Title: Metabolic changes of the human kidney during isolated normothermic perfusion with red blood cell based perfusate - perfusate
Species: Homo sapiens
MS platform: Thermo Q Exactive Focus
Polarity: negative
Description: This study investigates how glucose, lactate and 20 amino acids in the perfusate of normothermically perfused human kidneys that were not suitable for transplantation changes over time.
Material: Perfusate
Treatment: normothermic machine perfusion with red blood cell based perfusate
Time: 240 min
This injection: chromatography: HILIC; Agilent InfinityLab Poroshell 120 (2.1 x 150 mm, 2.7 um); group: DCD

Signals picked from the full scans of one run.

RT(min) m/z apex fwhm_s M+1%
2.02 350.358 7.8e5 1 13
2.02 314.392 6.7e5 2 19
2.02 252.359 6.4e5 2 -
2.02 80.917 6.2e5 8 -
2.02 78.919 5.4e5 8 -
2.02 315.254 4.7e5 2 25
2.02 132.954 4.2e5 8 -
2.02 290.347 3.7e5 2 17
2.02 278.995 3.2e5 2 -
2.02 171.102 2.7e5 33 -
2.02 322.055 3.8e6 9 8
2.02 227.201 2.6e6 2 13
2.02 229.058 9.1e5 4 7
2.03 92.928 1.8e6 115 -
2.03 96.970 1.3e6 147 -
2.03 94.925 1.2e6 116 -
2.03 199.170 9.9e5 3 11
2.03 277.144 2.3e6 2 16
2.03 119.947 5.5e5 19 -
2.03 98.967 4.7e5 147 -
2.03 380.013 3.4e5 8 11
2.03 150.886 2.7e5 14 -
2.04 143.108 4.1e6 5 8
2.04 171.139 1.3e6 3 10
2.05 157.123 6.1e6 3 9
2.05 117.004 4.4e5 390 -
2.06 129.056 5.3e6 5 6
2.06 293.175 5.5e5 3 20
2.12 195.906 3.6e5 19 -
2.14 129.092 6.9e5 9 8
2.15 194.906 2.4e6 24 -
2.29 135.031 3.1e6 13 5
2.32 115.076 6.8e5 23 7
2.36 134.865 5.1e5 72 -
2.60 353.160 3.2e6 31 21
2.60 389.137 8.7e5 24 20
2.89 90.019 4.9e5 39 -
2.92 124.991 3.3e5 41 -
3.19 135.031 8.5e6 29 4
3.19 151.026 8.2e6 29 -
3.21 171.008 2.1e6 11 -
3.21 173.005 7.3e5 12 7
3.24 152.029 4.5e5 27 -
3.35 195.976 1.8e6 40 -
3.35 193.979 1.4e6 38 -
3.35 197.973 9.4e5 33 -
3.40 70.946 1.8e6 50 -
3.40 72.943 1.5e6 51 -
3.40 125.946 5.7e5 42 -
3.40 123.949 5.6e5 42 -
3.41 140.976 2.9e6 44 -
3.41 89.970 8.3e5 43 -
3.41 106.923 3.0e5 40 -
3.41 74.940 2.9e5 50 -
3.42 87.972 1.0e6 45 -
3.43 108.920 3.1e5 42 -
3.43 142.973 3.0e6 44 -
3.43 144.970 1.0e6 42 -
3.45 330.918 3.6e5 45 26
3.45 158.939 8.3e5 81 -
3.45 198.954 3.9e5 46 -
3.55 208.934 4.7e5 66 -
3.61 252.941 4.2e5 52 -
3.63 164.839 8.8e5 104 -
3.63 162.842 8.0e5 108 -
3.63 163.840 3.0e5 107 -
3.65 166.835 3.9e5 63 -
3.65 165.837 2.8e5 112 -
3.67 148.028 3.7e6 29 4
3.67 220.971 6.0e5 73 -
3.68 369.155 3.6e5 47 -
3.69 174.964 6.0e5 23 -
3.70 238.913 4.7e5 21 -
3.73 159.939 5.9e5 31 -
3.76 160.935 2.1e6 27 -
3.94 146.046 3.9e5 50 -
3.96 117.056 2.7e5 47 -
3.98 175.047 3.1e5 27 -
3.99 112.051 6.8e6 30 4
4.05 134.895 1.6e7 52 -
4.05 136.892 4.5e6 52 -
4.05 135.895 1.6e6 52 -
4.05 132.900 9.1e5 52 -
4.05 135.971 4.1e5 106 -
4.05 137.892 3.9e5 48 -
4.12 119.947 4.9e5 65 -
4.15 199.038 3.0e5 46 -
4.45 146.966 2.4e6 173 -
4.50 206.942 2.7e5 343 -
4.53 109.041 3.8e5 400 -
4.66 94.980 2.7e5 66 -
5.12 133.077 4.2e5 342 -
5.49 187.048 3.9e5 25 -
5.50 171.027 7.7e5 59 -
5.52 201.038 1.0e6 40 -
5.52 89.024 7.3e7 48 8
5.52 92.034 2.3e7 48 -
5.52 187.042 1.4e7 40 16
5.52 190.052 7.9e6 40 -
5.52 186.045 3.3e6 40 -
